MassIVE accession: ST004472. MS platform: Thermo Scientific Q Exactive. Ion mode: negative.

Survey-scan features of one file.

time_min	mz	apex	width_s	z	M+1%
4.04	270.928	1.8e5	19	-	-
4.05	393.277	1.8e5	26	-	-
4.07	447.134	3.3e5	9	1	21
4.08	208.986	2.9e5	24	-	-
4.11	236.105	3.6e5	9	-	-
4.12	295.609	4.2e5	17	-	-
4.12	221.154	2.7e5	10	1	17
4.14	161.009	9.2e5	22	1	6
4.14	199.170	6.8e5	14	1	16
4.15	296.111	1.4e5	17	-	-
4.16	160.040	1.5e5	31	-	-
4.17	159.030	4.7e5	16	1	7
4.17	531.299	1.8e5	14	-	-
4.17	242.122	2.0e5	8	1	19
4.18	185.154	1.4e5	15	-	-
4.18	127.999	1.3e5	12	-	-
4.18	164.035	1.2e5	20	-	-
4.19	223.996	7.9e5	12	1	8
4.19	116.004	3.4e5	40	-	-
4.19	190.014	3.1e5	15	1	11
4.19	287.612	1.6e5	21	2	35
4.19	264.008	3.4e5	21	1	11
4.19	244.137	1.8e5	7	-	-
4.20	106.041	1.9e5	11	-	-
4.21	118.001	2.3e5	39	-	-
4.21	235.181	1.5e5	9	-	-
4.23	171.139	6.2e5	13	1	11
4.24	172.040	3.5e5	13	1	10
4.24	155.108	2.8e5	7	1	11
4.24	400.122	1.6e5	5	1	28
4.25	179.035	5.4e5	9	1	14
4.26	417.231	2.6e5	7	-	-
4.26	107.050	1.9e5	11	-	-
4.27	144.035	1.4e5	23	-	-
4.27	192.049	2.6e5	6	-	-
4.27	163.076	1.4e5	8	-	-
4.27	145.040	1.4e5	16	-	-
4.27	167.035	1.3e5	10	-	-
4.28	177.040	4.8e5	11	1	7
4.28	531.272	2.0e5	7	1	35
4.28	233.002	1.5e5	11	-	-
4.28	271.228	1.3e5	6	-	-
4.28	148.040	5.4e5	18	1	10
4.28	202.090	4.5e5	6	1	11
4.28	333.091	4.5e5	6	1	16
4.28	246.992	2.0e5	15	-	-
4.28	498.289	1.7e5	7	-	-
4.28	200.050	1.5e5	9	-	-
4.28	149.060	1.5e5	7	-	-
4.28	369.068	1.4e5	5	-	-
4.28	510.290	1.4e5	6	-	-
4.30	507.272	6.1e5	6	1	27
4.30	509.288	2.6e5	6	-	-
4.30	554.316	1.9e5	6	-	-
4.30	458.138	1.4e5	5	1	29
4.31	345.087	1.3e5	9	-	-
4.31	265.075	9.9e5	6	-	-
4.31	267.090	6.5e5	7	1	9
4.31	129.092	6.2e5	6	1	7
4.31	429.337	2.1e5	5	1	28
4.31	381.191	2.0e5	8	1	26
4.32	358.296	2.0e5	4	1	29
4.32	74.940	1.4e5	10	-	-
4.32	112.985	1.3e5	80	-	-
4.32	197.973	1.3e5	7	-	-
4.32	255.052	2.9e5	4	1	12
4.32	142.973	2.7e5	7	-	-
4.33	115.076	9.7e5	8	-	-
4.33	334.252	3.9e5	4	1	20
4.33	140.976	2.8e5	8	-	-
4.33	193.979	2.0e5	8	-	-
4.33	171.102	1.8e5	17	-	-
4.33	87.972	1.3e5	6	-	-
4.33	766.538	3.3e5	4	1	43
4.33	195.976	2.6e5	9	-	-
4.34	762.507	1.1e6	5	1	50
4.34	738.507	7.7e5	5	-	-
4.34	764.522	5.2e5	5	1	40
4.34	215.014	2.5e5	8	-	-
4.34	736.491	1.7e5	4	-	-
4.34	790.537	1.5e5	6	1	48
4.34	70.946	9.2e5	15	-	-
4.34	72.943	7.3e5	13	-	-
4.34	86.025	2.5e5	101	-	-
4.35	71.013	5.6e5	32	-	-
4.35	147.066	3.2e5	9	1	13
4.35	888.529	1.9e5	5	1	58
4.35	531.123	1.4e5	5	-	-
4.35	261.034	1.3e5	4	-	-
4.36	87.045	5.8e5	97	-	-
4.36	864.530	5.1e5	5	1	57
4.36	868.560	5.0e5	5	1	47
4.36	405.898	3.6e5	3	-	-
4.36	739.510	3.4e5	5	-	-
4.36	478.121	2.5e5	4	1	27
4.36	892.604	2.5e5	5	1	51
4.36	426.184	1.9e5	4	1	28
4.36	533.120	1.6e5	3	1	34
4.36	178.014	1.5e5	11	-	-
4.36	406.421	6.6e5	3	1	28
4.36	888.574	2.5e5	5	1	70
4.36	467.156	1.5e5	10	-	-
4.36	159.056	1.3e5	4	-	-
4.37	183.066	2.8e5	17	1	7
4.37	480.117	1.7e5	4	-	-
4.37	155.027	1.5e5	94	-	-
4.37	974.273	1.5e5	5	-	-
4.38	868.605	7.3e5	6	1	60
4.38	846.561	5.6e5	6	1	42
4.38	976.270	2.0e5	6	1	43
4.38	516.290	1.3e5	7	-	-
4.38	888.293	1.4e5	5	-	-
4.39	245.043	1.3e5	4	-	-
4.40	845.567	6.7e5	6	-	-
4.40	867.592	2.4e5	5	-	-
4.40	852.319	2.7e5	20	1	30
4.40	251.037	2.1e5	6	-	-
4.40	366.248	1.4e5	7	-	-
4.40	395.273	1.3e5	9	-	-
4.41	814.515	3.6e5	6	1	61
4.41	243.046	3.3e5	9	-	-
4.41	190.970	1.9e5	10	-	-
4.41	229.057	1.9e5	11	-	-
4.41	331.150	1.6e5	11	-	-
4.42	365.246	6.7e5	9	-	-
4.42	838.559	2.2e5	5	1	55
4.42	277.122	1.8e5	5	-	-
4.42	394.282	1.4e5	8	-	-
4.42	328.168	1.3e5	4	-	-
4.42	313.099	4.1e5	7	-	-
4.42	315.096	1.6e5	7	-	-
4.43	393.277	4.2e5	9	-	-
4.43	544.201	1.7e5	12	-	-
4.43	844.605	1.3e5	8	-	-
4.44	444.139	9.4e5	21	-	-
4.44	115.076	6.1e5	1	-	-
4.44	406.916	3.6e5	8	-	-
4.44	76.970	1.4e5	7	-	-
4.44	166.017	1.4e5	2	-	-
4.44	126.905	6.1e5	3	-	-
4.44	94.925	5.9e5	3	-	-
4.44	96.969	4.4e5	21	-	-
4.44	241.030	4.0e5	10	-	-
4.44	243.027	1.5e5	12	-	-
4.44	398.104	1.3e5	17	-	-
4.44	192.967	1.3e5	9	-	-
4.45	406.909	7.2e5	15	-	-
4.45	402.137	6.0e5	17	-	-
4.45	101.669	2.4e5	12	-	-
4.45	333.110	1.7e5	8	-	-
4.45	96.009	1.4e5	53	-	-
4.45	503.156	1.4e5	11	-	-
4.45	236.033	1.3e5	6	-	-
4.45	407.427	7.8e5	6	-	-
4.45	87.045	6.1e5	7	-	-
4.45	192.066	2.1e5	21	-	-
4.45	252.941	1.3e5	2	-	-
4.46	367.243	2.4e5	9	-	-
4.46	404.150	2.1e5	6	-	-
4.46	820.562	1.9e5	8	1	55
4.46	147.028	1.3e5	2	-	-
4.47	794.527	5.9e5	9	1	45
4.47	329.152	4.8e5	12	-	-
4.47	118.030	3.1e5	4	1	10
4.47	790.515	1.4e5	7	-	-
4.47	816.574	7.7e5	8	1	53
4.47	367.165	7.0e5	17	-	-
4.47	94.925	6.2e5	2	-	-
4.47	115.076	6.1e5	3	-	-
4.47	389.140	1.4e5	10	-	-
4.48	146.024	1.0e6	28	-	-
4.48	144.045	8.3e5	2	-	-
4.48	173.004	8.0e5	14	-	-
4.48	85.999	7.8e5	2	-	-
4.48	126.905	7.2e5	10	-	-
4.48	121.040	5.7e5	10	-	-
4.48	98.967	1.7e5	18	-	-
4.48	813.341	1.3e5	10	-	-
4.48	410.179	1.3e5	13	-	-
4.48	175.001	3.3e5	14	-	-
4.48	464.126	2.3e5	16	-	-
4.49	407.434	7.8e5	8	1	16
4.49	502.155	4.5e5	12	-	-
4.49	204.043	2.3e5	12	-	-
4.49	147.032	1.9e5	8	-	-
4.49	403.140	1.7e5	12	-	-
4.49	368.168	1.2e5	2	-	-
4.50	443.146	7.7e5	21	-	-
4.50	219.175	2.8e5	87	-	-
4.51	171.139	3.8e5	75	-	-
4.51	118.030	3.7e5	11	-	-
4.51	208.934	3.1e5	10	-	-
4.51	488.168	1.7e5	15	-	-
4.51	332.915	1.6e5	9	-	-
4.51	210.931	1.3e5	8	-	-
4.52	314.905	1.6e5	13	-	-
4.52	85.999	7.0e5	2	-	-
4.52	115.076	5.6e5	76	-	-
4.52	276.978	4.5e5	15	-	-
4.52	330.918	3.3e5	14	-	-
4.53	312.908	3.3e5	13	-	-
4.53	445.143	2.9e5	19	-	-
4.53	94.925	8.0e5	4	-	-
4.53	70.946	3.9e5	3	-	-
4.54	71.013	4.7e5	6	-	-
4.54	72.943	3.2e5	4	-	-
4.55	404.133	2.1e5	16	-	-
4.55	258.921	1.4e5	11	-	-
4.55	101.024	4.3e5	1	-	-
4.55	886.296	2.8e5	13	-	-
4.55	278.974	1.7e5	15	-	-
4.56	198.954	2.3e5	14	-	-
4.56	76.970	1.8e5	9	-	-
4.56	70.946	6.3e5	2	-	-
4.56	121.040	4.5e5	7	-	-
4.57	405.894	4.2e5	2	-	-
4.57	105.989	1.3e5	8	-	-
4.58	94.925	9.0e5	4	-	-
4.58	101.060	5.9e5	14	-	-
4.58	101.024	4.3e5	5	-	-
4.58	129.092	2.5e5	52	-	-
4.58	887.291	2.7e5	14	-	-
4.58	86.025	2.1e5	70	-	-
4.59	70.946	6.4e5	2	-	-
4.59	141.017	6.2e5	4	-	-
4.59	117.019	3.6e5	1	-	-
4.59	405.914	5.5e5	6	-	-
4.61	85.999	7.4e5	4	-	-
4.61	885.294	3.3e5	16	-	-
4.61	80.965	1.6e5	113	-	-
4.62	157.123	5.9e5	97	-	-
4.62	71.013	4.3e5	5	-	-
4.62	888.293	1.5e5	14	-	-
4.62	141.017	6.5e5	41	1	6
4.63	87.045	5.2e5	3	-	-
4.64	126.905	4.9e5	2	-	-
4.65	406.915	2.3e5	5	-	-
4.65	974.273	1.6e5	17	1	56
4.65	402.158	1.3e5	19	-	-
4.65	425.198	1.3e5	21	-	-
4.66	135.045	3.5e5	19	-	-
4.66	976.270	2.1e5	15	1	60
4.66	403.152	1.3e5	16	-	-
4.67	143.107	3.8e5	3	-	-
4.69	401.153	4.5e5	18	-	-
4.69	365.178	1.4e5	18	-	-
4.70	406.423	7.2e5	3	1	29
4.70	478.120	3.0e5	19	-	-
4.72	71.013	4.6e5	31	-	-
4.74	105.989	1.5e5	126	-	-
4.75	87.045	4.7e5	102	-	-
4.75	480.116	1.7e5	16	-	-
4.75	106.041	1.4e5	17	-	-
4.75	406.435	4.7e5	2	1	30
4.76	101.061	4.8e5	105	-	-
4.76	143.107	4.0e5	78	-	-
4.76	531.123	2.5e5	22	-	-
4.77	85.999	7.4e5	46	-	-
4.77	586.124	1.4e5	18	-	-
4.78	533.120	2.4e5	22	-	-
4.82	405.912	2.8e5	4	-	-
4.83	135.045	3.5e5	54	-	-
4.86	406.422	1.9e5	3	1	28
4.86	332.059	1.6e5	39	1	13
4.87	406.436	1.6e5	3	-	-
4.91	144.045	4.0e5	80	-	-
4.91	134.894	1.9e5	79	-	-
5.14	118.001	2.2e5	143	-	-
5.22	226.004	1.3e5	124	-	-
5.22	169.007	1.9e5	140	-	-
5.30	224.007	2.6e5	139	-	-
5.31	116.004	3.4e5	142	-	-
5.34	148.040	4.0e5	94	-	-
5.53	222.010	2.0e5	140	-	-
5.77	295.609	2.4e5	66	-	-
6.22	106.041	1.8e5	1	-	-
6.64	166.051	6.2e5	85	-	-
6.64	122.061	2.3e5	81	-	-
6.64	138.056	3.7e5	79	1	9
6.69	206.040	5.1e5	78	-	-
6.69	151.059	1.9e5	79	-	-
6.70	169.070	5.5e5	80	-	-
6.80	785.002	1.4e5	20	-	-
6.93	839.336	1.3e5	29	-	-
6.96	236.105	3.5e5	15	-	-
6.96	330.156	2.3e5	16	-	-
6.96	144.035	1.4e5	151	-	-
6.97	221.154	2.3e5	16	-	-
7.00	331.149	3.7e5	16	-	-
7.00	783.670	1.3e5	13	-	-
7.02	838.670	1.4e5	33	-	-
7.08	783.005	1.4e5	21	-	-
7.12	515.326	1.5e5	24	-	-
7.12	481.322	1.4e5	27	-	-
7.16	286.604	5.4e5	4	2	27
7.16	243.046	2.0e5	8	-	-
7.16	267.090	1.6e5	8	-	-
7.16	241.030	2.9e5	7	-	-
7.16	294.601	2.5e5	4	2	43
7.16	254.623	1.3e5	5	-	-
7.17	83.025	3.9e5	10	-	-
7.17	592.226	1.4e5	4	-	-
7.17	461.249	9.1e5	3	2	46
7.17	885.548	8.6e5	4	1	54
7.17	122.976	7.7e5	6	-	-
7.17	328.162	5.7e5	3	2	39
7.17	604.317	4.8e5	4	-	-
7.17	341.170	4.8e5	4	2	41
7.17	923.504	4.3e5	4	1	46
7.17	117.019	4.2e5	4	-	-
7.17	348.177	4.2e5	4	2	48
7.17	189.004	3.0e5	4	-	-
7.17	343.149	3.0e5	4	2	61
7.17	161.009	2.8e5	3	-	-
7.17	356.175	2.3e5	4	2	46
7.17	265.075	2.2e5	7	-	-
7.17	335.152	1.9e5	3	2	45
7.17	289.617	1.7e5	2	-	-
7.17	883.532	1.6e5	4	1	56
7.17	200.050	1.6e5	6	-	-
7.17	294.619	1.6e5	2	-	-
7.17	243.027	1.5e5	5	-	-
7.17	263.130	1.5e5	3	-	-
7.17	951.542	1.4e5	4	-	-
7.17	95.025	1.4e5	7	-	-
7.17	503.132	1.4e5	3	-	-
7.17	252.054	1.3e5	4	-	-
7.18	336.159	5.7e5	4	2	55
7.18	528.308	5.5e5	4	1	29
7.18	329.170	3.2e5	3	2	50
7.18	314.081	3.2e5	3	-	-
7.18	513.908	2.5e5	3	-	-
7.18	697.357	2.2e5	3	-	-
7.18	327.181	1.8e5	3	-	-
7.18	270.618	1.8e5	4	-	-
7.18	529.908	1.7e5	3	-	-
7.18	464.247	1.7e5	4	-	-
7.18	327.959	1.7e5	4	-	-
7.18	933.533	1.6e5	4	1	59
7.18	363.166	1.5e5	4	-	-
7.18	329.086	1.4e5	2	-	-
7.18	226.012	1.4e5	9	-	-
7.18	213.052	1.3e5	3	-	-
7.18	508.340	1.0e6	4	1	28
7.18	476.278	9.0e5	4	1	25
7.18	478.294	8.0e5	4	-	-
7.18	643.288	6.4e5	4	1	39
7.18	317.160	5.3e5	4	-	-
7.18	626.346	4.7e5	3	1	37
7.18	857.517	4.3e5	3	1	43
7.18	467.155	3.5e5	3	-	-
7.18	488.247	3.4e5	3	1	33
7.18	645.303	3.1e5	3	1	30
7.18	526.293	2.9e5	4	-	-
7.18	218.034	2.9e5	45	-	-
7.18	460.216	2.8e5	3	-	-
7.18	558.753	2.2e5	3	-	-
7.18	349.167	2.1e5	3	-	-
7.18	620.336	2.0e5	3	-	-
7.18	810.528	2.0e5	4	1	54
7.18	327.154	1.7e5	4	-	-
7.18	242.176	1.7e5	4	-	-
7.18	569.270	1.6e5	5	-	-
7.18	171.056	1.3e5	4	-	-
7.18	568.363	1.3e5	3	-	-
7.18	210.983	1.3e5	7	-	-
7.19	433.235	8.5e5	4	1	25
7.19	544.317	8.2e5	4	1	28
7.19	410.200	8.0e5	4	1	24
7.19	208.986	3.7e5	15	-	-
7.19	576.286	3.4e5	4	1	39
7.19	466.294	3.1e5	3	-	-
7.19	572.348	2.9e5	3	-	-
7.19	514.651	2.3e5	3	1	35
7.19	297.614	2.1e5	5	2	62
7.19	490.264	2.0e5	3	-	-
7.19	134.894	1.9e5	7	-	-
7.19	462.232	1.9e5	4	-	-
7.19	412.216	1.8e5	4	-	-
7.19	506.324	1.8e5	2	-	-
7.19	530.685	1.7e5	3	-	-
7.19	949.526	1.6e5	3	-	-
7.19	935.546	1.3e5	3	-	-
7.19	206.082	1.3e5	5	-	-
7.19	580.361	3.8e5	3	1	33
7.19	597.305	3.6e5	4	-	-
7.19	528.285	2.9e5	3	-	-
7.19	504.310	2.7e5	4	1	30
7.19	606.311	2.3e5	3	-	-
7.19	319.176	2.1e5	5	-	-
7.19	446.201	2.0e5	3	-	-
7.19	806.497	1.7e5	4	-	-
7.19	448.216	1.6e5	3	-	-
7.19	436.216	1.6e5	3	-	-
7.19	438.231	1.5e5	3	-	-
7.19	492.279	1.3e5	2	-	-
7.19	470.281	1.3e5	4	-	-
7.20	297.118	7.6e5	4	-	-
7.20	595.288	6.7e5	4	1	42
7.20	305.160	5.6e5	4	1	16
